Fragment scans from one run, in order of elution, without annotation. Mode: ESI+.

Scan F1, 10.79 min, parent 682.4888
117.0947 (14), 132.1060 (10), 175.1325 (13), 380.2448 (9), 389.2460 (13), 402.2599 (13), 409.2662 (10), 438.2904 (12), 447.2949 (16), 460.3034 (11), 460.8007 (12), 496.3286 (11), 505.3314 (13), 554.3689 (10), 662.7880 (40), 663.1130 (29), 663.4516 (11), 666.4543 (10), 666.6964 (17), 666.9485 (11), 667.4440 (14), 667.9401 (11), 678.6937 (12), 678.7936 (9), 678.9532 (57), 679.2019 (48), 679.4562 (62), 680.4641 (61), 680.7147 (100), 680.9665 (59)

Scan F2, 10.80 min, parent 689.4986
117.0932 (82), 157.1051 (41), 206.1431 (37), 313.1993 (50), 322.2042 (44), 361.2297 (43), 366.2315 (50), 380.2465 (43), 389.2560 (65), 395.2529 (87), 402.2548 (51), 409.2660 (87), 419.2580 (74), 424.2705 (100), 433.2735 (44), 438.2893 (83), 447.2952 (69), 453.2918 (100), 460.2909 (42), 467.3087 (86), 477.3023 (46), 482.3121 (69), 482.8162 (43), 496.3349 (46), 505.3372 (41), 511.3343 (58), 525.3515 (37), 540.3562 (77), 540.8618 (46), 563.3691 (38), 648.1069 (60), 663.4476 (62), 663.7880 (58), 667.7968 (53), 687.4564 (63), 687.9575 (77)

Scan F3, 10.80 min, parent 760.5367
99.0853 (24), 117.0941 (56), 133.0875 (24), 429.2786 (27), 438.2933 (23), 446.2776 (37), 453.2914 (55), 461.2943 (23), 482.3181 (23), 490.8116 (23), 579.3690 (24), 593.3744 (27), 648.7875 (38), 667.4411 (26), 696.4554 (29), 696.8223 (31), 697.4717 (29), 697.8102 (24), 711.4781 (50), 711.8134 (27), 712.1542 (39), 723.4857 (23), 753.5087 (36), 757.5210 (32), 757.7674 (47), 757.8634 (23), 758.0189 (100), 758.2596 (72), 758.5168 (60), 758.7649 (50), 759.0211 (31)

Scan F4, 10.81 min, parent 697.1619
117.0952 (85), 233.1764 (63), 424.2750 (75), 438.2896 (82), 447.2958 (100), 467.3115 (69), 505.3334 (88), 651.4313 (67), 679.4608 (63)

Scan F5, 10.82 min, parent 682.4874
87.0492 (13), 99.0843 (15), 115.0787 (16), 117.0943 (21), 175.1370 (19), 233.1768 (14), 351.2286 (14), 373.2402 (17), 380.2502 (18), 389.2560 (15), 402.2600 (15), 447.2914 (19), 467.3066 (16), 491.3196 (12), 496.3313 (15), 505.3364 (29), 518.3458 (22), 563.3782 (15), 662.7917 (15), 663.1212 (18), 666.4489 (23), 666.7017 (14), 666.9569 (28), 667.4432 (12), 667.9401 (19), 678.9525 (75), 679.1897 (31), 679.4603 (56), 680.4668 (50), 680.7156 (100), 680.9678 (60)

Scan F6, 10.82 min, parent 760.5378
115.0768 (26), 175.1340 (24), 351.2279 (24), 380.2476 (38), 438.2938 (27), 439.2769 (25), 496.3294 (28), 496.8318 (26), 497.3155 (31), 519.3381 (26), 682.7978 (26), 696.8010 (29), 697.1360 (45), 709.4758 (32), 711.4734 (30), 712.1532 (29), 712.4844 (29), 715.4768 (43), 740.8444 (25), 745.5006 (40), 746.5031 (25), 757.5141 (81), 757.7635 (53), 757.8544 (27), 758.0201 (59), 758.1993 (28), 758.2632 (50), 758.5123 (100), 758.7568 (35), 758.9987 (26)

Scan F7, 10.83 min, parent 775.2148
117.0934 (33), 173.1011 (44), 175.1367 (33), 186.1284 (31), 351.2215 (56), 380.2440 (61), 389.2505 (41), 409.2691 (56), 425.2723 (33), 438.2876 (88), 447.2916 (49), 467.3108 (40), 483.2975 (31), 496.3312 (100), 496.8284 (40), 512.3318 (36), 525.3497 (40), 696.8113 (65), 697.1378 (39), 697.4745 (46), 697.8026 (32), 711.8084 (29), 736.2455 (34), 737.5129 (47), 757.5137 (32), 758.0228 (31), 758.5262 (51), 760.5146 (90), 760.8513 (30), 772.5240 (38), 772.7720 (75), 772.8688 (29), 773.0177 (33), 773.2598 (34), 773.5229 (33)

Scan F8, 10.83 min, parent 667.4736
175.1327 (8), 186.1262 (7), 389.2525 (10), 447.2881 (10), 467.3066 (8), 467.8072 (7), 505.3385 (7), 525.3485 (10), 525.8574 (7), 554.8661 (8), 563.3788 (9), 648.1094 (93), 648.4442 (100), 648.7787 (43), 649.1128 (14), 663.7867 (20), 663.9553 (8), 664.1191 (13), 664.4366 (18), 664.7850 (9), 665.4450 (9), 665.9700 (8)

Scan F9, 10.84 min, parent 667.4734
117.0952 (14), 175.1364 (11), 380.2410 (12), 438.2876 (14), 447.2907 (15), 496.3261 (15), 505.3320 (12), 525.3502 (17), 554.3729 (12), 621.4214 (12), 648.1073 (80), 648.4427 (100), 648.7825 (35), 649.1129 (19), 663.7859 (25), 664.1202 (22), 664.4484 (25)

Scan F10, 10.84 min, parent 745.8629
115.0787 (48), 117.0936 (77), 380.2500 (55), 409.2664 (57), 439.2840 (70), 453.2894 (72), 468.8071 (61), 497.3224 (49), 525.3399 (46), 540.8598 (39), 563.3796 (59), 651.4241 (39), 682.1229 (70), 696.8084 (83), 697.1420 (91), 697.4919 (100), 697.8052 (51), 703.9648 (37), 704.4695 (50), 709.4711 (40), 725.2502 (77), 725.4913 (49), 725.7535 (39), 726.1553 (38), 726.2230 (47), 726.4896 (68), 736.2461 (41), 742.5009 (51), 742.8350 (43), 743.1719 (53), 743.5192 (49), 744.1660 (42)

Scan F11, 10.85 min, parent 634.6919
87.0485 (60), 99.0847 (54), 101.0983 (48), 108.0908 (89), 115.0793 (68), 117.0950 (83), 170.0330 (54), 175.1365 (66), 177.1143 (61), 389.2466 (61), 447.2863 (88), 505.3336 (69), 631.4356 (100), 631.9409 (62), 632.4373 (90)

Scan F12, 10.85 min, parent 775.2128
99.0831 (30), 117.0959 (38), 157.1239 (29), 175.1359 (53), 216.9204 (25), 247.8297 (31), 380.2516 (45), 389.2519 (32), 409.2734 (50), 409.7664 (55), 429.2803 (27), 438.2905 (47), 447.2896 (36), 454.2823 (29), 467.3106 (41), 483.3144 (29), 496.3312 (100), 512.3222 (26), 525.3549 (44), 554.3762 (32), 570.8655 (29), 682.1299 (38), 697.1434 (64), 697.4770 (28), 697.8079 (31), 730.8443 (28), 737.5212 (55), 745.5095 (37), 745.8367 (57), 760.1788 (84), 760.5194 (64), 760.8571 (28), 772.5256 (46), 772.7759 (61), 772.9928 (28), 773.2683 (27)

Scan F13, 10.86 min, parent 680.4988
117.0944 (8), 371.2358 (4), 375.2357 (5), 389.2513 (7), 409.2670 (5), 431.2751 (5), 438.2950 (6), 447.2931 (8), 460.3045 (8), 467.3076 (6), 467.8117 (5), 489.3175 (5), 563.3774 (5), 607.3984 (5), 677.2224 (4), 677.4574 (92), 677.7111 (100), 677.9579 (92), 678.1409 (6), 678.2130 (51), 678.4598 (47), 678.7066 (22), 678.9520 (14)

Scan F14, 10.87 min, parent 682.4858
117.0937 (36), 175.1360 (31), 380.2444 (32), 402.2583 (35), 409.2669 (36), 431.2812 (29), 438.2871 (35), 447.2935 (37), 460.3032 (28), 489.3200 (34), 491.3205 (28), 496.3311 (34), 505.3375 (28), 518.3402 (33), 563.3742 (29), 621.4159 (25), 665.4449 (29), 678.9459 (39), 679.4579 (73), 680.4670 (62), 680.7172 (100), 680.9662 (69)

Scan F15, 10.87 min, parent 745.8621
187.1242 (46), 208.1383 (50), 381.2415 (52), 395.2494 (60), 438.2898 (66), 447.2913 (66), 449.2733 (49), 460.3052 (57), 468.2977 (100), 475.3052 (56), 497.3185 (71), 497.8240 (49), 505.3320 (75), 555.3639 (61), 682.4612 (67), 697.1370 (55), 697.4788 (51), 725.4994 (71), 725.7396 (55), 726.1564 (46), 726.4806 (50), 730.8221 (53), 731.4971 (46), 737.4965 (48), 743.5129 (54)

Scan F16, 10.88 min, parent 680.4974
117.0941 (6), 373.2380 (6), 389.2504 (6), 409.2661 (7), 431.2805 (8), 447.2919 (9), 460.3002 (5), 467.3098 (7), 489.3162 (6), 505.3263 (7), 518.3461 (7), 607.4058 (5), 621.4167 (6), 666.4454 (5), 677.4557 (88), 677.7075 (100), 677.7880 (8), 677.9565 (90), 678.1325 (6), 678.2073 (45), 678.4549 (33), 678.7003 (19), 678.9569 (15)

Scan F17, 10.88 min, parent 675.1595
117.0929 (47), 175.1345 (59), 179.1184 (29), 344.2213 (40), 351.2313 (34), 373.2385 (65), 373.7441 (40), 375.2380 (35), 380.2487 (85), 380.7470 (42), 389.2470 (38), 402.2580 (70), 402.7585 (42), 409.2685 (61), 431.2783 (100), 433.2794 (71), 438.2882 (88), 447.2938 (79), 460.2975 (49), 460.8006 (32), 467.3105 (39), 467.8076 (30), 489.3190 (41), 489.8287 (32), 491.3215 (34), 496.3318 (55), 496.8289 (45), 505.3317 (45), 518.3381 (53), 518.8403 (30), 547.3687 (34), 554.3726 (40), 576.3810 (36), 607.4049 (31), 621.4147 (34), 671.6935 (40)

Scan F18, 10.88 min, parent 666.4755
157.1250 (15), 313.2051 (15), 380.2436 (15), 389.2499 (15), 409.2708 (18), 409.7695 (15), 438.2914 (22), 447.2913 (31), 467.3075 (18), 467.8068 (15), 496.3284 (20), 505.3401 (23), 525.3555 (20), 563.3753 (29), 621.4154 (20), 648.1048 (36), 648.4443 (19), 662.7893 (31), 662.9523 (35), 663.1156 (100), 663.1981 (19), 663.4461 (74), 663.7894 (39), 664.1208 (18)

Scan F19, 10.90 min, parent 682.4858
409.2686 (52), 431.2804 (56), 438.2856 (39), 447.2912 (53), 467.3073 (37), 489.3215 (40), 491.3221 (44), 496.3268 (38), 518.3470 (39), 679.4602 (59), 680.4662 (88), 680.7129 (99), 680.9652 (100)

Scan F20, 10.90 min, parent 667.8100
117.0943 (41), 175.1360 (41), 233.1776 (35), 313.1994 (33), 351.2228 (29), 380.2462 (42), 389.2504 (53), 409.2675 (100), 438.2878 (93), 447.2901 (66), 467.3072 (67), 496.3268 (52), 505.3328 (73), 525.3474 (31), 563.3730 (53), 621.4177 (59), 648.1123 (46), 648.4424 (42)

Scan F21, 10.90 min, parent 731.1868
99.0847 (28), 389.2491 (27), 417.2675 (30), 433.2738 (30), 446.2764 (39), 496.3269 (28), 505.3304 (31), 511.3434 (25), 533.3422 (32), 540.3660 (34), 563.3796 (30), 682.1304 (75), 682.4657 (88), 682.8010 (82), 711.4791 (55), 711.8094 (46), 712.1436 (41), 714.2396 (47), 714.4757 (27), 715.2205 (25), 723.4802 (54), 727.9885 (39), 728.1630 (41), 728.4933 (100), 728.7504 (45), 728.9839 (35), 729.2559 (31)

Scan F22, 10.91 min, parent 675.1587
117.0941 (53), 186.1266 (31), 313.2041 (34), 373.2364 (58), 375.2362 (41), 380.2475 (75), 380.7448 (45), 389.2494 (49), 402.2586 (53), 409.2686 (81), 409.7684 (32), 430.2740 (31), 431.2790 (94), 431.7801 (55), 433.2784 (72), 438.2850 (89), 438.7861 (35), 447.2929 (94), 460.3002 (100), 460.8055 (39), 467.3069 (52), 467.8131 (47), 489.3217 (59), 489.8221 (62), 491.3154 (31), 496.3279 (58), 496.8333 (47), 518.3414 (48), 525.3499 (34), 547.3637 (31), 621.4227 (31), 665.4431 (37), 671.4485 (39), 671.6942 (92), 673.1107 (36), 673.4448 (40)

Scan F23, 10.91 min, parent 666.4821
175.1345 (28), 186.1269 (24), 371.2386 (29), 380.2464 (34), 389.2499 (50), 409.2657 (53), 438.2853 (45), 447.2921 (53), 467.3111 (33), 467.8116 (24), 496.3317 (32), 505.3328 (51), 563.3757 (33), 621.4130 (44), 648.1053 (32), 662.9521 (33), 663.1196 (55), 663.1978 (27), 663.4480 (100), 663.7794 (28)

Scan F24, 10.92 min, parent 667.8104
117.0936 (45), 175.1355 (39), 313.1992 (33), 351.2238 (31), 380.2474 (51), 380.7515 (30), 389.2494 (67), 409.2681 (100), 409.7723 (41), 438.2885 (71), 447.2919 (73), 467.3069 (48), 467.8061 (32), 496.3311 (37), 496.8365 (33), 505.3322 (49), 525.3502 (46), 563.3732 (63), 621.4142 (64)

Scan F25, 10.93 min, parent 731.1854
117.0926 (49), 194.1264 (42), 359.2262 (41), 380.2508 (40), 389.2509 (58), 438.2881 (52), 446.2851 (54), 447.2947 (61), 460.3055 (40), 467.3109 (55), 467.8096 (49), 505.3304 (36), 533.3491 (57), 562.3655 (43), 620.4133 (36), 637.4161 (38), 667.4477 (46), 667.7852 (47), 682.1357 (51), 682.4686 (74), 682.7979 (85), 711.4831 (46), 714.7335 (40), 727.9931 (42), 728.4954 (100), 728.9998 (61), 729.4974 (37)

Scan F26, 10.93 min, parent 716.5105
117.0968 (4), 132.1037 (5), 226.9522 (4), 389.2507 (4), 395.2545 (7), 447.2945 (4), 505.3295 (4), 667.4492 (10), 667.7875 (14), 668.1207 (9), 671.1960 (4), 679.4570 (4), 682.1318 (4), 696.8006 (16), 697.1422 (18), 697.4722 (8), 697.8094 (5), 699.2341 (5), 703.2288 (6), 704.4823 (4), 712.8214 (10), 713.1586 (5), 713.4914 (5), 713.6920 (4), 713.8203 (8), 713.9807 (56), 714.1542 (7), 714.2327 (100), 714.4824 (68), 714.7330 (29), 714.9792 (35)

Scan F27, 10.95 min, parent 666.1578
117.0941 (66), 175.1355 (43), 313.2044 (48), 380.2472 (79), 389.2543 (82), 409.2666 (71), 409.7695 (44), 438.2881 (92), 438.7918 (54), 447.2923 (100), 467.3076 (67), 467.8068 (48), 496.3309 (65), 505.3329 (81), 525.3501 (54), 563.3736 (70), 621.4173 (76), 662.7062 (71), 662.9495 (90), 663.1152 (62), 663.2067 (56), 663.4415 (66)

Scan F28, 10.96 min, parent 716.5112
117.0941 (12), 216.9215 (6), 409.2695 (6), 424.2785 (8), 447.2867 (6), 505.3295 (7), 667.4581 (13), 667.7853 (20), 668.1196 (13), 668.4504 (8), 671.2002 (7), 696.8113 (14), 697.1464 (13), 697.4769 (10), 699.4739 (7), 699.7177 (7), 702.9749 (7), 713.4425 (6), 713.4900 (9), 713.8305 (7), 713.9834 (63), 714.1657 (13), 714.2280 (93), 714.4852 (100), 714.7319 (61), 714.8438 (6), 714.9828 (34)

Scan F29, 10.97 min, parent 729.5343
117.0952 (20), 330.2097 (21), 388.2430 (19), 389.2497 (23), 409.2686 (23), 417.2640 (26), 438.2862 (23), 446.2853 (42), 447.2931 (51), 460.2957 (20), 475.3071 (31), 496.3264 (22), 533.3448 (23), 591.3893 (21), 621.4146 (25), 651.4186 (22), 667.4553 (20), 667.7929 (26), 682.4570 (32), 682.7931 (29), 695.4448 (20), 714.2296 (27), 714.9759 (19), 725.8192 (63), 725.9938 (54), 726.1580 (100), 726.2352 (37), 726.4792 (86), 726.8225 (53), 727.9987 (21)

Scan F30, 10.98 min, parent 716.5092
99.0838 (9), 117.0950 (7), 389.2543 (7), 409.2678 (9), 409.7632 (7), 419.2589 (10), 438.2879 (7), 453.2920 (16), 482.3236 (10), 489.3200 (7), 496.3241 (8), 505.3379 (10), 563.3812 (10), 593.3833 (8), 667.4623 (13), 667.7894 (18), 668.1224 (13), 697.1429 (7), 697.4802 (7), 703.2319 (8), 713.4844 (12), 713.9792 (74), 714.2325 (100), 714.4871 (93), 714.7347 (59), 714.9836 (35)

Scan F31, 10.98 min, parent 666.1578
117.0942 (33), 175.1348 (35), 186.1280 (47), 371.2418 (39), 380.2483 (58), 389.2520 (85), 409.2696 (68), 438.2928 (79), 438.7920 (50), 447.2945 (100), 467.3123 (68), 467.8103 (39), 496.3311 (62), 496.8305 (35), 505.3348 (67), 525.3536 (69), 563.3733 (53), 621.4213 (82), 622.4163 (32), 662.7022 (41), 662.9553 (60), 663.2094 (36), 663.4464 (43)

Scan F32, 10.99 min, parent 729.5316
359.7276 (24), 389.2531 (31), 417.2648 (26), 467.3094 (30), 496.3354 (36), 504.3296 (26), 621.4154 (26), 667.4498 (25), 667.7932 (32), 679.4514 (36), 682.4607 (29), 713.9800 (28), 714.2290 (44), 714.4825 (34), 714.7369 (24), 725.8185 (87), 725.9925 (71), 726.1597 (100), 726.2433 (37), 726.4951 (85), 726.7414 (24), 727.1580 (24), 727.4973 (27)

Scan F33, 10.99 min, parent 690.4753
667.4587 (94), 667.7919 (100), 668.1242 (74), 668.4624 (37), 668.7983 (12), 669.1294 (5), 670.9500 (5), 671.1938 (7), 671.4482 (6), 686.8036 (8), 687.1389 (7), 687.4667 (8), 687.8027 (4), 687.9716 (6), 688.2214 (13), 688.4698 (19), 688.7209 (20), 688.9652 (11)

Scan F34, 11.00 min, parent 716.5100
117.0957 (9), 366.2286 (12), 380.2475 (13), 389.2542 (11), 409.2649 (13), 419.2614 (9), 424.2744 (13), 438.2878 (11), 447.2964 (12), 453.3022 (9), 467.3093 (11), 477.3049 (11), 482.3136 (18), 505.3404 (9), 511.3361 (9), 563.3779 (10), 667.4646 (20), 667.7918 (14), 668.1235 (18), 668.4640 (10), 679.4504 (9), 709.4586 (9), 713.4867 (8), 713.8229 (10), 713.9793 (75), 714.2355 (100), 714.4830 (86), 714.7398 (39), 714.9832 (32)

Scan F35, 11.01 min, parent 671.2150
667.4575 (23), 667.7918 (100), 668.1269 (91), 668.4606 (40), 668.7952 (16), 669.1296 (5)

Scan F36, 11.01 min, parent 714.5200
419.2656 (29), 424.2773 (31), 438.2889 (36), 438.7900 (29), 453.2939 (41), 467.3098 (32), 482.3192 (35), 505.3271 (29), 535.3443 (27), 540.8550 (31), 563.3773 (30), 569.8843 (27), 621.4222 (37), 667.4588 (100), 667.7953 (92), 668.1156 (36), 668.4628 (32), 709.4724 (34), 711.4903 (67), 711.8188 (41), 712.1474 (34)

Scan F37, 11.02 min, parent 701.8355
117.0943 (15), 226.9529 (9), 409.2610 (8), 431.2846 (8), 438.2928 (16), 489.3244 (7), 496.3368 (8), 660.4379 (8), 681.9510 (17), 682.1372 (90), 682.2096 (19), 682.4617 (83), 682.8049 (49), 683.1389 (20), 683.4715 (11), 698.4951 (8), 698.9773 (62), 699.1176 (9), 699.2258 (100), 699.4790 (93), 699.7290 (36), 699.9852 (35), 700.2302 (14)

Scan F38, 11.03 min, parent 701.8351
99.0835 (18), 117.0942 (19), 132.1072 (12), 226.9525 (13), 371.2397 (11), 373.2412 (12), 438.2894 (13), 505.3286 (13), 682.1316 (52), 682.2074 (21), 682.3569 (11), 682.4644 (76), 682.7122 (13), 682.7993 (46), 683.1366 (15), 698.9823 (80), 699.2278 (86), 699.4804 (100), 699.7269 (70), 699.9821 (37), 700.1452 (14), 700.2171 (15)

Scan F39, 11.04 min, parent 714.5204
157.1247 (30), 175.1364 (30), 361.2203 (27), 395.2525 (33), 409.2677 (39), 419.2622 (34), 424.2774 (40), 438.2839 (36), 447.2942 (59), 453.2917 (53), 467.3083 (42), 482.3176 (64), 489.3243 (28), 505.3417 (30), 511.3382 (32), 667.4549 (100), 667.7902 (51), 668.1240 (45), 671.1973 (27), 679.4612 (51), 711.4922 (53), 711.8181 (30)

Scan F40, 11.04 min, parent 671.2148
667.4576 (21), 667.7920 (100), 668.1263 (89), 668.4606 (38), 668.7949 (14), 669.1281 (5)

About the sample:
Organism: Mus musculus
Instrument: impact
Preparation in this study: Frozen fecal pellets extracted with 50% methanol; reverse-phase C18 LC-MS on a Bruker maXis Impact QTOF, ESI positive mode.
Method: LC-MS C18 positive ESI, maXis Impact
Treatment: Trypanosoma cruzi infection (CL+Luc)
Infection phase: pre
Material: feces
Time: day 0 post-infection
Latitude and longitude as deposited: 32.84 N, 117.26 W
Health: Chagas disease (infected)
Extract: 50% methanol
Tags: Chagas, fecal, Trypanosoma cruzi
